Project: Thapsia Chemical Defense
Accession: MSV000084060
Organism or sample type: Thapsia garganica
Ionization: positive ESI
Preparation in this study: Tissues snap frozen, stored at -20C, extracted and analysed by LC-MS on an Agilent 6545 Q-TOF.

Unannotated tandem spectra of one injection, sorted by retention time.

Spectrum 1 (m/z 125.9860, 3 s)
20-100%: m/z 42.0325 40.9687
0-20%: m/z 42.0463 41.0562

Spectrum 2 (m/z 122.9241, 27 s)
20-100%: m/z 87.0414 66.9627

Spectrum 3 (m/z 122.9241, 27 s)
20-100%: m/z 53.0373
0-20%: m/z 93.0879 53.0647

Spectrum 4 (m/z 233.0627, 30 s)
20-100%: m/z 233.0640 157.0464 127.0211
0-20%: m/z 201.0859 189.9922 143.0180 127.0759 127.0569 104.0742 94.9278

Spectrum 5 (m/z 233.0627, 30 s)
20-100%: m/z 94.9279 40.9603
0-20%: m/z 78.0193 40.9854

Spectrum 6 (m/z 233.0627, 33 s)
20-100%: m/z 233.0620 156.0641 87.0418 84.0419 72.0790 69.0315 57.0346 40.9598
0-20%: m/z 84.0910 84.0754

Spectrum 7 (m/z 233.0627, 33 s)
20-100%: m/z 98.0212 87.0053 85.0191 74.0574

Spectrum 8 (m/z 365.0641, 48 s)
20-100%: m/z 365.0647 203.0522 185.0417
0-20%: m/z 347.1276 333.1405 281.1461 249.0444 245.0075 203.7810 193.0853 193.0620 185.0933 142.0851 132.0461 97.0632

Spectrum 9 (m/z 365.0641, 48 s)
20-100%: m/z 203.0520 185.0426
0-20%: m/z 204.0554

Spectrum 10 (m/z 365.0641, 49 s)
20-100%: m/z 365.0664 203.0525 185.0424
0-20%: m/z 255.1188 245.9638 234.1138 233.9823 212.0717 203.1796 161.0970

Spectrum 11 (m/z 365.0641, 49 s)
20-100%: m/z 203.0521 147.0422 143.1745 143.0181 136.0751 128.0453 125.0562 114.9485 87.0439 84.0819
0-20%: m/z 227.1167 221.0836 159.9317 128.0967 128.0693 125.0775 114.9810 109.0160

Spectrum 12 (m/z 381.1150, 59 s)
20-100%: m/z 371.7488 235.0474 225.0627 209.0273 145.0263 141.0198 111.1002 109.0999 77.0036
0-20%: m/z 235.1243 234.1450 145.0498 134.9881 109.1393

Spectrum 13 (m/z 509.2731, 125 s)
20-100%: m/z 509.2716
0-20%: m/z 459.2084 380.1627 373.4226 347.7692 347.6919 339.0972 333.2674 326.1035 311.6960 311.0622 297.0847 284.1992 279.3268 254.8239 254.8018 245.1179 243.0824 241.1284 241.0960 237.1014 227.0661 204.0604 197.0964 189.1658 189.1254 185.0391 156.1373 149.0944 149.0584 133.9781 111.0800 70.0636

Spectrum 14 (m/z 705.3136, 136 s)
20-100%: m/z 641.2601 554.2497 553.2421
0-20%: m/z 705.3103 673.2850 555.2514 552.2328 504.2120

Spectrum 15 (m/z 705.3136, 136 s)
20-100%: m/z 554.2484 553.2391 538.2177 504.2126 488.1805
0-20%: m/z 641.2604 555.2484 552.2316 539.2255 536.2380 531.2053 522.2191 521.1928 508.2453 505.2165 503.2052 494.2281 476.2192 472.1859 460.1860 456.1543 428.1589 152.1070 152.0703

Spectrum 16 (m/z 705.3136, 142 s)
20-100%: m/z 641.2604 554.2500 553.2417 504.2127
0-20%: m/z 705.3108 673.2868 642.2599 591.2223 555.2525 552.2334

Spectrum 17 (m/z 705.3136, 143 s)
20-100%: m/z 554.2499 553.2411 539.2267 538.2180 504.2136 488.1805
0-20%: m/z 641.2606 623.2508 591.2224 581.2370 563.2286 555.2545 552.2324 549.2144 539.1918 536.2386 525.2133 522.2258 521.2183 507.2038 505.2171 503.2041 502.1941 495.2012 494.2277 489.1848 476.2180 467.2068 466.1983 465.1861 460.1858 428.1588 253.1332 152.1059

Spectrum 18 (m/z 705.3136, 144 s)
20-100%: m/z 554.2507 538.2169 504.2128 488.1815
0-20%: m/z 642.2607 641.2597 623.2500 591.2209 581.2369 563.2277 555.2512 553.2426 552.2317 550.2112 549.2138 539.2288 536.2408 531.2023 522.2236 520.2113 505.2167 503.2043 494.2267 493.2226 489.1822 481.2193 480.1840 476.2176 472.1851 465.2276 460.1853 456.1555 450.2018 253.1313 152.1061 152.0708

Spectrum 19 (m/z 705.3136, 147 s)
20-100%: m/z 705.3118 673.2850 641.2589 554.2491
0-20%: m/z 642.2644 555.2519 553.2393 552.2382

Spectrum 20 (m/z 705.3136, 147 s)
20-100%: m/z 641.2603 591.2237 563.2242 554.2474 553.2408 552.2325 539.2279 538.2188 504.2113 503.2029 488.1827 460.1870
0-20%: m/z 642.2590 623.2445 613.2214 581.2361 573.2118 549.2079 537.2165 536.2411 535.2363 531.2057 521.2071 515.2045 507.2027 494.2252 489.1861 481.2235 472.1856 467.2043 451.1749 428.1552 404.1956 293.0928 253.1306 226.1206

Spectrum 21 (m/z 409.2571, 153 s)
20-100%: m/z 409.2555 321.1676 281.1347 186.2208 169.0467 97.0266
0-20%: m/z 391.2421 368.1573 365.1562 322.1686 320.1578 280.1634 247.1268 225.1294 195.0603 190.1034 183.9067 176.1139 156.0382 135.0786 123.1158 122.1074 114.0237 95.0856

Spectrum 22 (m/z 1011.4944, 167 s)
20-100%: m/z 517.2401 355.1504 327.1565
0-20%: m/z 518.2426 415.1723 267.1345 267.0981 249.0887 179.0827 111.0411 83.0101

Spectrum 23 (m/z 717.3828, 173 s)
20-100%: m/z 717.3819
0-20%: m/z 699.2945 699.2661 685.7468 685.2796 685.2490 667.2432 653.2553 653.2209 652.2122 630.3070 624.2576 605.4755 578.2162 520.1974 503.2380 491.2604 347.1910 345.2442 335.2574 301.1644 249.1085 186.2203

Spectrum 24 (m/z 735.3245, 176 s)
20-100%: m/z 735.3229 671.2706 639.2445
0-20%: m/z 718.2780 717.2746 717.2233 707.3020 703.2944 703.2078 699.2618 685.2535 672.2791 671.1893 653.2540 600.2625 585.2684 584.2601 583.2520 582.2430 569.2598 553.2073 552.2300 466.1453 447.1697 367.1662 297.1578 252.1285 152.0701 140.0669

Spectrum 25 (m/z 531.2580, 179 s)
20-100%: m/z 249.0882 179.0827 157.1006 125.0571 83.0099
0-20%: m/z 369.1671 341.1717 281.1510 267.0992 111.0042

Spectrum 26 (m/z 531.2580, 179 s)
20-100%: m/z 341.1729 249.0888 179.0828 125.0572
0-20%: m/z 531.2576 429.1883 369.1667 342.1761 281.1510 267.0995 157.1007 83.0099

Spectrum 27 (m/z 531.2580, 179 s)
20-100%: m/z 249.0890 179.0830 157.1010 125.0569 83.0098
0-20%: m/z 369.1671 341.1722 281.1514 267.0988 111.0047

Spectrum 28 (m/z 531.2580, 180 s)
20-100%: m/z 249.0884 179.0829 157.1011 125.0569 83.0099
0-20%: m/z 369.1675 341.1720 281.1510 267.0990 111.0045

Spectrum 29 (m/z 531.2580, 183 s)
20-100%: m/z 249.0887 179.0822 157.1005 125.0572 83.0097
0-20%: m/z 369.1663 341.1733 281.1510 267.0993 111.0045

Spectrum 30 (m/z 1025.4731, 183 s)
20-100%: m/z 517.2031 417.1513 291.1221 181.0829 83.0489
0-20%: m/z 249.0882 227.0894 125.0569

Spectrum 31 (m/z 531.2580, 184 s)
20-100%: m/z 531.2581 341.1714 249.0884 179.0826 125.0568
0-20%: m/z 429.1864 369.1658 355.1504 342.1747 327.1562 281.1508 267.1004 250.0889 239.1019 157.1022 111.0409 111.0048 83.0110

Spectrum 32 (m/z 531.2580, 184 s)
20-100%: m/z 341.1712 249.0887 179.0831 157.1012 125.0577 83.0102
0-20%: m/z 369.1646 281.1523 267.1010 239.1033 201.1103 111.0424 67.0529 65.0375

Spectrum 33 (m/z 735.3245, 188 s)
20-100%: m/z 735.3225 703.2978 671.2700 639.2445
0-20%: m/z 672.2755 584.2595 583.2494 552.2335

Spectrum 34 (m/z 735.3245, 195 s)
20-100%: m/z 671.2716 639.2445 584.2587 552.2333
0-20%: m/z 708.2441 703.2944 643.2681 627.2823 612.2556 611.2477 595.2133 583.2523 582.2433 553.2378 551.2244 527.7496 520.2047 508.2405 490.1956 412.1700 335.2176 325.1507 287.1376 273.1577 272.1513 271.1423 265.1808 141.0525

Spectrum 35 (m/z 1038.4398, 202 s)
20-100%: m/z 532.2237 531.2209 530.2085 529.2056
0-20%: m/z 195.0996 193.0831

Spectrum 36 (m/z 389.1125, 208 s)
20-100%: m/z 297.0825 281.0517 223.0635 149.0447
0-20%: m/z 355.0696 207.0323

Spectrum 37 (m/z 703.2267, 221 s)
20-100%: m/z 703.2256
0-20%: m/z 686.2593 685.2867 677.7710 675.2193 672.1984 671.1962 670.2943 655.3842 645.2217 644.2125 643.2696 643.2443 640.2718 627.2438 626.2682 625.2510 616.2737 611.1799 599.2791 597.1639 590.2106 585.3396 585.1979 583.2037 573.1942 557.1634 539.2546 530.1786 519.2905 441.1659 335.2599 335.1589 293.2076 133.0854

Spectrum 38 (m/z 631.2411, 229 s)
20-100%: m/z 544.2307 541.2411 499.2331 497.2162 482.2075 471.2394 467.2072 454.2109 453.2291 444.2493 429.2157 267.1463
0-20%: m/z 542.2230 531.2587 510.2010 500.2392 472.2370 472.2141 456.2166 455.2408 444.2233 440.2046 439.2095 430.2123 428.2324 426.2168 425.1960 424.1964 413.1963 412.2108 411.2151 409.1998 404.2311 381.1815 265.1328 224.0940

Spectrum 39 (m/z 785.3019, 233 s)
20-100%: m/z 785.3003 753.2734
0-20%: m/z 754.2813 735.2581 722.2446 721.2465 689.2181 457.1206 425.0932 319.1410 297.1606 293.1625

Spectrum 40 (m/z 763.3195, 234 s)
20-100%: m/z 580.2286 297.1594 296.1494 295.1435 293.1277 268.1570 255.1492
0-20%: m/z 683.2324 639.2424 625.2307 607.2136 593.1961 579.2233 548.2036 538.2178 537.2103 531.2020 507.2029 367.1678 357.1062 355.0551 327.0614 323.1759 319.1458 307.1442 283.1434 281.1285 271.1814 269.1642 265.1318 253.1333 251.1161 225.1350 223.1210 173.1293 159.1160
